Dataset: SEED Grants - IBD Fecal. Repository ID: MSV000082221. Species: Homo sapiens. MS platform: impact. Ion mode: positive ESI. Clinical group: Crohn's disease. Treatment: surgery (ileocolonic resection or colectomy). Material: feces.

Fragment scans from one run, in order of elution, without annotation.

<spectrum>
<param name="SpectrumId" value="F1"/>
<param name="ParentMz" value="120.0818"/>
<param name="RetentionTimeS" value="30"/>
<msms>
  <pt x="65.041" rel="44"/>
  <pt x="77.040" rel="99"/>
  <pt x="91.057" rel="281"/>
  <pt x="92.059" rel="55"/>
  <pt x="95.051" rel="58"/>
  <pt x="102.047" rel="73"/>
  <pt x="103.056" rel="1000"/>
  <pt x="104.060" rel="108"/>
  <pt x="105.046" rel="162"/>
  <pt x="118.065" rel="43"/>
  <pt x="120.081" rel="152"/>
</msms>
</spectrum>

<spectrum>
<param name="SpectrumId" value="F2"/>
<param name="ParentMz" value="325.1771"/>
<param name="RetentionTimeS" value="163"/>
<msms>
  <pt x="110.073" rel="83"/>
  <pt x="116.071" rel="69"/>
  <pt x="126.057" rel="91"/>
  <pt x="136.079" rel="60"/>
  <pt x="165.024" rel="50"/>
  <pt x="181.093" rel="75"/>
  <pt x="182.048" rel="157"/>
  <pt x="207.115" rel="170"/>
  <pt x="208.028" rel="125"/>
  <pt x="208.111" rel="52"/>
  <pt x="225.122" rel="220"/>
  <pt x="226.130" rel="63"/>
  <pt x="325.175" rel="1000"/>
</msms>
</spectrum>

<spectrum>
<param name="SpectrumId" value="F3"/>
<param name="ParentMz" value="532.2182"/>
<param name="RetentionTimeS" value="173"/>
<msms>
  <pt x="231.066" rel="36"/>
  <pt x="265.085" rel="38"/>
  <pt x="275.092" rel="114"/>
  <pt x="293.080" rel="53"/>
  <pt x="297.114" rel="37"/>
  <pt x="325.108" rel="48"/>
  <pt x="342.112" rel="45"/>
  <pt x="473.144" rel="1000"/>
  <pt x="474.148" rel="308"/>
  <pt x="475.148" rel="46"/>
  <pt x="532.220" rel="76"/>
</msms>
</spectrum>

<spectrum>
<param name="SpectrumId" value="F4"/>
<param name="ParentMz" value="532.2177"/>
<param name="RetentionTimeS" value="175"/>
<msms>
  <pt x="201.123" rel="35"/>
  <pt x="231.063" rel="60"/>
  <pt x="275.092" rel="133"/>
  <pt x="293.077" rel="31"/>
  <pt x="297.111" rel="36"/>
  <pt x="342.108" rel="57"/>
  <pt x="458.124" rel="36"/>
  <pt x="473.143" rel="1000"/>
  <pt x="474.149" rel="261"/>
  <pt x="475.150" rel="40"/>
  <pt x="532.214" rel="82"/>
</msms>
</spectrum>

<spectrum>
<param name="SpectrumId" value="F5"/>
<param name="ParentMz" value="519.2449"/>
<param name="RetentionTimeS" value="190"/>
<msms>
  <pt x="113.072" rel="244"/>
  <pt x="120.079" rel="53"/>
  <pt x="137.059" rel="75"/>
  <pt x="173.128" rel="61"/>
  <pt x="187.071" rel="56"/>
  <pt x="285.115" rel="151"/>
  <pt x="321.192" rel="74"/>
  <pt x="327.122" rel="115"/>
  <pt x="327.152" rel="73"/>
  <pt x="331.130" rel="51"/>
  <pt x="396.183" rel="77"/>
  <pt x="501.233" rel="117"/>
  <pt x="502.240" rel="59"/>
  <pt x="519.245" rel="1000"/>
</msms>
</spectrum>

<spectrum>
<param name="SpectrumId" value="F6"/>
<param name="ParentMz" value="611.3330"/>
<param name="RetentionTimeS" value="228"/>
<msms>
  <pt x="86.100" rel="29"/>
  <pt x="344.170" rel="34"/>
  <pt x="345.180" rel="59"/>
  <pt x="393.211" rel="30"/>
  <pt x="437.235" rel="37"/>
  <pt x="470.266" rel="39"/>
  <pt x="471.268" rel="31"/>
  <pt x="481.263" rel="31"/>
  <pt x="486.262" rel="35"/>
  <pt x="608.316" rel="292"/>
  <pt x="608.820" rel="145"/>
  <pt x="609.324" rel="91"/>
  <pt x="609.822" rel="37"/>
  <pt x="611.327" rel="1000"/>
</msms>
</spectrum>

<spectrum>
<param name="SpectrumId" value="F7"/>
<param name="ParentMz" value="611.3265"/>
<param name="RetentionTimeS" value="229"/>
<msms>
  <pt x="89.063" rel="40"/>
  <pt x="133.087" rel="49"/>
  <pt x="180.104" rel="37"/>
  <pt x="287.144" rel="39"/>
  <pt x="343.168" rel="33"/>
  <pt x="344.172" rel="92"/>
  <pt x="345.180" rel="52"/>
  <pt x="394.211" rel="34"/>
  <pt x="470.257" rel="37"/>
  <pt x="481.262" rel="37"/>
  <pt x="608.316" rel="272"/>
  <pt x="608.819" rel="199"/>
  <pt x="609.317" rel="168"/>
  <pt x="611.325" rel="1000"/>
</msms>
</spectrum>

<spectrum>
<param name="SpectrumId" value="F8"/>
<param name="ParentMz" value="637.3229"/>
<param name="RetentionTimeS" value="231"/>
<msms>
  <pt x="333.064" rel="68"/>
  <pt x="343.165" rel="410"/>
  <pt x="344.172" rel="1000"/>
  <pt x="345.176" rel="193"/>
  <pt x="469.259" rel="220"/>
  <pt x="470.260" rel="77"/>
  <pt x="510.232" rel="35"/>
  <pt x="512.238" rel="181"/>
  <pt x="513.239" rel="52"/>
  <pt x="633.838" rel="271"/>
  <pt x="634.342" rel="267"/>
  <pt x="634.843" rel="85"/>
  <pt x="635.308" rel="35"/>
  <pt x="637.325" rel="472"/>
</msms>
</spectrum>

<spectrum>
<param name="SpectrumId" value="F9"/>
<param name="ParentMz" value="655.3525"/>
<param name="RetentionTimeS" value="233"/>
<msms>
  <pt x="89.063" rel="23"/>
  <pt x="133.086" rel="49"/>
  <pt x="199.097" rel="18"/>
  <pt x="261.135" rel="27"/>
  <pt x="305.157" rel="30"/>
  <pt x="349.174" rel="24"/>
  <pt x="393.211" rel="36"/>
  <pt x="437.236" rel="39"/>
  <pt x="481.263" rel="29"/>
  <pt x="652.343" rel="257"/>
  <pt x="652.842" rel="195"/>
  <pt x="653.347" rel="53"/>
  <pt x="653.843" rel="30"/>
  <pt x="655.352" rel="1000"/>
</msms>
</spectrum>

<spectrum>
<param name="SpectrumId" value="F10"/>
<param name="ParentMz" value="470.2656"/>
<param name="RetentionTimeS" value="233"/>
<msms>
  <pt x="126.092" rel="56"/>
  <pt x="156.077" rel="45"/>
  <pt x="166.086" rel="148"/>
  <pt x="180.103" rel="84"/>
  <pt x="182.093" rel="60"/>
  <pt x="271.147" rel="39"/>
  <pt x="285.163" rel="91"/>
  <pt x="343.168" rel="64"/>
  <pt x="344.174" rel="366"/>
  <pt x="345.181" rel="1000"/>
  <pt x="346.129" rel="46"/>
  <pt x="346.184" rel="225"/>
  <pt x="468.302" rel="54"/>
  <pt x="470.265" rel="453"/>
</msms>
</spectrum>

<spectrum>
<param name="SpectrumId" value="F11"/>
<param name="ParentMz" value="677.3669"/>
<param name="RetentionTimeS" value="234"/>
<msms>
  <pt x="89.062" rel="23"/>
  <pt x="133.087" rel="25"/>
  <pt x="305.160" rel="21"/>
  <pt x="349.184" rel="47"/>
  <pt x="393.207" rel="28"/>
  <pt x="437.235" rel="17"/>
  <pt x="481.262" rel="25"/>
  <pt x="525.283" rel="19"/>
  <pt x="637.341" rel="14"/>
  <pt x="674.354" rel="274"/>
  <pt x="674.857" rel="176"/>
  <pt x="675.362" rel="104"/>
  <pt x="675.862" rel="36"/>
  <pt x="677.365" rel="1000"/>
</msms>
</spectrum>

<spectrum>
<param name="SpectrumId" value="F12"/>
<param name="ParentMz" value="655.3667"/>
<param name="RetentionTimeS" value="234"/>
<msms>
  <pt x="89.061" rel="446"/>
  <pt x="133.087" rel="933"/>
  <pt x="175.101" rel="185"/>
  <pt x="177.112" rel="220"/>
  <pt x="180.104" rel="215"/>
  <pt x="229.149" rel="163"/>
  <pt x="243.123" rel="208"/>
  <pt x="287.148" rel="153"/>
  <pt x="343.169" rel="233"/>
  <pt x="437.234" rel="160"/>
  <pt x="481.261" rel="165"/>
  <pt x="652.343" rel="1000"/>
  <pt x="652.846" rel="667"/>
  <pt x="653.352" rel="186"/>
</msms>
</spectrum>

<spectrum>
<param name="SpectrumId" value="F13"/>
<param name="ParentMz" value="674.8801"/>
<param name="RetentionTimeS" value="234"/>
<msms>
  <pt x="89.062" rel="320"/>
  <pt x="133.088" rel="991"/>
  <pt x="177.112" rel="481"/>
  <pt x="199.096" rel="324"/>
  <pt x="210.119" rel="405"/>
  <pt x="217.104" rel="347"/>
  <pt x="243.123" rel="340"/>
  <pt x="305.159" rel="614"/>
  <pt x="349.183" rel="376"/>
  <pt x="393.208" rel="409"/>
  <pt x="437.239" rel="788"/>
  <pt x="481.263" rel="1000"/>
  <pt x="525.294" rel="458"/>
  <pt x="613.343" rel="327"/>
</msms>
</spectrum>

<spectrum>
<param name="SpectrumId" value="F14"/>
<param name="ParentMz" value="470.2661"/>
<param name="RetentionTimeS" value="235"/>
<msms>
  <pt x="110.073" rel="79"/>
  <pt x="126.093" rel="50"/>
  <pt x="156.078" rel="120"/>
  <pt x="166.087" rel="84"/>
  <pt x="180.101" rel="73"/>
  <pt x="285.161" rel="102"/>
  <pt x="303.166" rel="39"/>
  <pt x="343.165" rel="58"/>
  <pt x="344.173" rel="309"/>
  <pt x="345.181" rel="1000"/>
  <pt x="346.183" rel="213"/>
  <pt x="347.182" rel="41"/>
  <pt x="468.312" rel="52"/>
  <pt x="470.267" rel="620"/>
</msms>
</spectrum>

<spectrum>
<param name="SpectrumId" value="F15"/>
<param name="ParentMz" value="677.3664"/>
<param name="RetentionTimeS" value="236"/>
<msms>
  <pt x="89.062" rel="87"/>
  <pt x="133.087" rel="163"/>
  <pt x="155.068" rel="46"/>
  <pt x="177.112" rel="84"/>
  <pt x="180.103" rel="42"/>
  <pt x="377.135" rel="42"/>
  <pt x="393.213" rel="44"/>
  <pt x="431.208" rel="55"/>
  <pt x="481.266" rel="60"/>
  <pt x="674.351" rel="299"/>
  <pt x="674.854" rel="149"/>
  <pt x="675.353" rel="68"/>
  <pt x="675.859" rel="50"/>
  <pt x="677.364" rel="1000"/>
</msms>
</spectrum>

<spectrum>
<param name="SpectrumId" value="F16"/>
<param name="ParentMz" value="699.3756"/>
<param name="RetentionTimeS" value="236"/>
<msms>
  <pt x="89.062" rel="30"/>
  <pt x="133.086" rel="58"/>
  <pt x="177.112" rel="16"/>
  <pt x="305.154" rel="29"/>
  <pt x="349.184" rel="16"/>
  <pt x="393.205" rel="15"/>
  <pt x="437.233" rel="37"/>
  <pt x="481.264" rel="26"/>
  <pt x="525.299" rel="29"/>
  <pt x="696.366" rel="247"/>
  <pt x="696.871" rel="176"/>
  <pt x="697.369" rel="141"/>
  <pt x="697.872" rel="41"/>
  <pt x="699.377" rel="1000"/>
</msms>
</spectrum>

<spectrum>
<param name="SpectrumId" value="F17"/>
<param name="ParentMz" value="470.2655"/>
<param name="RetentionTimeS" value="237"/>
<msms>
  <pt x="126.092" rel="51"/>
  <pt x="166.087" rel="80"/>
  <pt x="180.101" rel="46"/>
  <pt x="272.151" rel="37"/>
  <pt x="285.161" rel="37"/>
  <pt x="303.170" rel="31"/>
  <pt x="344.174" rel="99"/>
  <pt x="345.182" rel="1000"/>
  <pt x="346.184" rel="237"/>
  <pt x="470.266" rel="488"/>
</msms>
</spectrum>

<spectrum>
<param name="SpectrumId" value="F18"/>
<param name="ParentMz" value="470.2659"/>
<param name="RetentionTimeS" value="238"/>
<msms>
  <pt x="86.099" rel="40"/>
  <pt x="126.091" rel="76"/>
  <pt x="156.076" rel="69"/>
  <pt x="166.086" rel="85"/>
  <pt x="199.180" rel="143"/>
  <pt x="227.176" rel="78"/>
  <pt x="272.152" rel="59"/>
  <pt x="285.161" rel="69"/>
  <pt x="286.162" rel="53"/>
  <pt x="344.173" rel="145"/>
  <pt x="345.182" rel="1000"/>
  <pt x="346.184" rel="208"/>
  <pt x="468.303" rel="47"/>
  <pt x="470.265" rel="426"/>
</msms>
</spectrum>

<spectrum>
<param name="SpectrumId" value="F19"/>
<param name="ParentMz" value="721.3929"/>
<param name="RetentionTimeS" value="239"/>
<msms>
  <pt x="89.062" rel="55"/>
  <pt x="133.087" rel="102"/>
  <pt x="155.073" rel="28"/>
  <pt x="305.149" rel="31"/>
  <pt x="437.239" rel="37"/>
  <pt x="472.209" rel="48"/>
  <pt x="473.212" rel="39"/>
  <pt x="481.260" rel="28"/>
  <pt x="525.291" rel="44"/>
  <pt x="718.380" rel="220"/>
  <pt x="718.882" rel="209"/>
  <pt x="719.391" rel="92"/>
  <pt x="719.886" rel="57"/>
  <pt x="721.390" rel="1000"/>
</msms>
</spectrum>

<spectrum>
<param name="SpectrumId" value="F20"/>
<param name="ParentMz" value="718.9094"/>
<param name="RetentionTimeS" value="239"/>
<msms>
  <pt x="87.047" rel="392"/>
  <pt x="89.061" rel="1000"/>
  <pt x="133.087" rel="965"/>
  <pt x="177.114" rel="443"/>
  <pt x="243.118" rel="223"/>
  <pt x="287.150" rel="301"/>
  <pt x="437.231" rel="248"/>
  <pt x="438.240" rel="311"/>
  <pt x="472.222" rel="286"/>
  <pt x="481.260" rel="301"/>
  <pt x="525.292" rel="281"/>
  <pt x="569.303" rel="263"/>
</msms>
</spectrum>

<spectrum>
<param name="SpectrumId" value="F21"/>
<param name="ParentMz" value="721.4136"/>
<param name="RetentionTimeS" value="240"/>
<msms>
  <pt x="89.063" rel="558"/>
  <pt x="131.073" rel="182"/>
  <pt x="133.088" rel="1000"/>
  <pt x="144.075" rel="167"/>
  <pt x="177.113" rel="304"/>
  <pt x="221.137" rel="239"/>
  <pt x="332.180" rel="184"/>
  <pt x="349.181" rel="203"/>
  <pt x="472.202" rel="256"/>
  <pt x="473.214" rel="184"/>
  <pt x="525.293" rel="189"/>
  <pt x="718.379" rel="551"/>
  <pt x="718.885" rel="409"/>
  <pt x="719.376" rel="299"/>
</msms>
</spectrum>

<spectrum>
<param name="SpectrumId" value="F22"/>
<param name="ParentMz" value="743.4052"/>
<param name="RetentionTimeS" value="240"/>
<msms>
  <pt x="89.062" rel="33"/>
  <pt x="133.086" rel="51"/>
  <pt x="180.105" rel="22"/>
  <pt x="349.180" rel="20"/>
  <pt x="393.208" rel="28"/>
  <pt x="437.237" rel="45"/>
  <pt x="481.261" rel="46"/>
  <pt x="525.283" rel="43"/>
  <pt x="569.312" rel="26"/>
  <pt x="740.394" rel="229"/>
  <pt x="740.898" rel="225"/>
  <pt x="741.395" rel="117"/>
  <pt x="741.898" rel="55"/>
  <pt x="743.403" rel="1000"/>
</msms>
</spectrum>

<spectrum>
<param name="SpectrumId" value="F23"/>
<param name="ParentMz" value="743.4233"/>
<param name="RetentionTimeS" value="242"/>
<msms>
  <pt x="89.061" rel="521"/>
  <pt x="133.087" rel="811"/>
  <pt x="155.069" rel="215"/>
  <pt x="177.113" rel="390"/>
  <pt x="287.149" rel="222"/>
  <pt x="393.214" rel="280"/>
  <pt x="437.229" rel="181"/>
  <pt x="481.262" rel="204"/>
  <pt x="740.310" rel="255"/>
  <pt x="740.393" rel="1000"/>
  <pt x="740.892" rel="442"/>
  <pt x="741.396" rel="569"/>
  <pt x="741.890" rel="190"/>
</msms>
</spectrum>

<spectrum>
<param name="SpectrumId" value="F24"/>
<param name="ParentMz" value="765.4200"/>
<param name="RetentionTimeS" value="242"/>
<msms>
  <pt x="89.060" rel="69"/>
  <pt x="133.088" rel="94"/>
  <pt x="155.073" rel="28"/>
  <pt x="177.113" rel="51"/>
  <pt x="180.103" rel="33"/>
  <pt x="393.210" rel="30"/>
  <pt x="437.236" rel="45"/>
  <pt x="481.264" rel="41"/>
  <pt x="525.285" rel="37"/>
  <pt x="569.311" rel="41"/>
  <pt x="762.408" rel="212"/>
  <pt x="762.909" rel="227"/>
  <pt x="763.412" rel="127"/>
  <pt x="765.418" rel="1000"/>
</msms>
</spectrum>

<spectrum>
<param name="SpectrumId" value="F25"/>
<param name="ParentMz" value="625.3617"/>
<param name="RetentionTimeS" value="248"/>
<msms>
  <pt x="393.971" rel="31"/>
  <pt x="468.250" rel="64"/>
  <pt x="475.995" rel="32"/>
  <pt x="477.990" rel="48"/>
  <pt x="540.006" rel="131"/>
  <pt x="558.016" rel="46"/>
  <pt x="593.334" rel="50"/>
  <pt x="622.029" rel="1000"/>
  <pt x="623.031" rel="244"/>
</msms>
</spectrum>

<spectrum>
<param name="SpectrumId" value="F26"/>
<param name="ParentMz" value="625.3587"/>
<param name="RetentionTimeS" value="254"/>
<msms>
  <pt x="393.970" rel="31"/>
  <pt x="468.249" rel="46"/>
  <pt x="475.994" rel="30"/>
  <pt x="477.989" rel="48"/>
  <pt x="540.007" rel="127"/>
  <pt x="558.018" rel="43"/>
  <pt x="593.334" rel="30"/>
  <pt x="622.029" rel="1000"/>
  <pt x="623.033" rel="258"/>
</msms>
</spectrum>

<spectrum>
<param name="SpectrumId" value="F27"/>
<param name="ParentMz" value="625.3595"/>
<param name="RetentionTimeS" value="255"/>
<msms>
  <pt x="393.970" rel="33"/>
  <pt x="468.249" rel="47"/>
  <pt x="475.994" rel="35"/>
  <pt x="477.989" rel="57"/>
  <pt x="540.007" rel="137"/>
  <pt x="558.017" rel="51"/>
  <pt x="622.029" rel="1000"/>
  <pt x="623.032" rel="249"/>
</msms>
</spectrum>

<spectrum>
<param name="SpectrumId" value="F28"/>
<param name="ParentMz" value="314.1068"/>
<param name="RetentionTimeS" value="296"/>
<msms>
  <pt x="105.071" rel="109"/>
  <pt x="121.066" rel="122"/>
  <pt x="133.066" rel="1000"/>
  <pt x="134.069" rel="115"/>
  <pt x="147.079" rel="43"/>
  <pt x="149.061" rel="57"/>
  <pt x="187.007" rel="52"/>
  <pt x="203.038" rel="203"/>
  <pt x="205.022" rel="97"/>
  <pt x="221.049" rel="291"/>
  <pt x="223.031" rel="99"/>
  <pt x="239.059" rel="444"/>
  <pt x="241.037" rel="36"/>
  <pt x="257.065" rel="43"/>
</msms>
</spectrum>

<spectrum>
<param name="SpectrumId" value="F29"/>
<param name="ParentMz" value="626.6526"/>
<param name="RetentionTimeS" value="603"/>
<msms>
  <pt x="190.902" rel="41"/>
  <pt x="476.993" rel="38"/>
  <pt x="477.993" rel="38"/>
  <pt x="478.994" rel="46"/>
  <pt x="540.000" rel="34"/>
  <pt x="541.012" rel="151"/>
  <pt x="542.010" rel="55"/>
  <pt x="559.018" rel="78"/>
  <pt x="622.030" rel="31"/>
  <pt x="623.031" rel="1000"/>
  <pt x="624.033" rel="627"/>
  <pt x="625.036" rel="64"/>
</msms>
</spectrum>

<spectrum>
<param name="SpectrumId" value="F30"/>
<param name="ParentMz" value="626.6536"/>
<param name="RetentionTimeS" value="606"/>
<msms>
  <pt x="190.902" rel="53"/>
  <pt x="394.970" rel="48"/>
  <pt x="416.973" rel="42"/>
  <pt x="476.997" rel="48"/>
  <pt x="477.989" rel="37"/>
  <pt x="478.993" rel="49"/>
  <pt x="540.004" rel="54"/>
  <pt x="541.008" rel="162"/>
  <pt x="542.008" rel="73"/>
  <pt x="559.018" rel="80"/>
  <pt x="622.026" rel="47"/>
  <pt x="623.031" rel="1000"/>
  <pt x="624.034" rel="668"/>
  <pt x="625.038" rel="78"/>
</msms>
</spectrum>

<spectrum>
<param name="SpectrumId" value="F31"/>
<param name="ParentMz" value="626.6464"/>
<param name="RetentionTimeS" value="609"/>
<msms>
  <pt x="190.901" rel="39"/>
  <pt x="394.970" rel="36"/>
  <pt x="415.977" rel="31"/>
  <pt x="416.973" rel="31"/>
  <pt x="478.990" rel="58"/>
  <pt x="540.004" rel="45"/>
  <pt x="541.005" rel="146"/>
  <pt x="542.006" rel="51"/>
  <pt x="559.020" rel="72"/>
  <pt x="622.032" rel="47"/>
  <pt x="623.031" rel="1000"/>
  <pt x="624.034" rel="627"/>
  <pt x="625.038" rel="52"/>
</msms>
</spectrum>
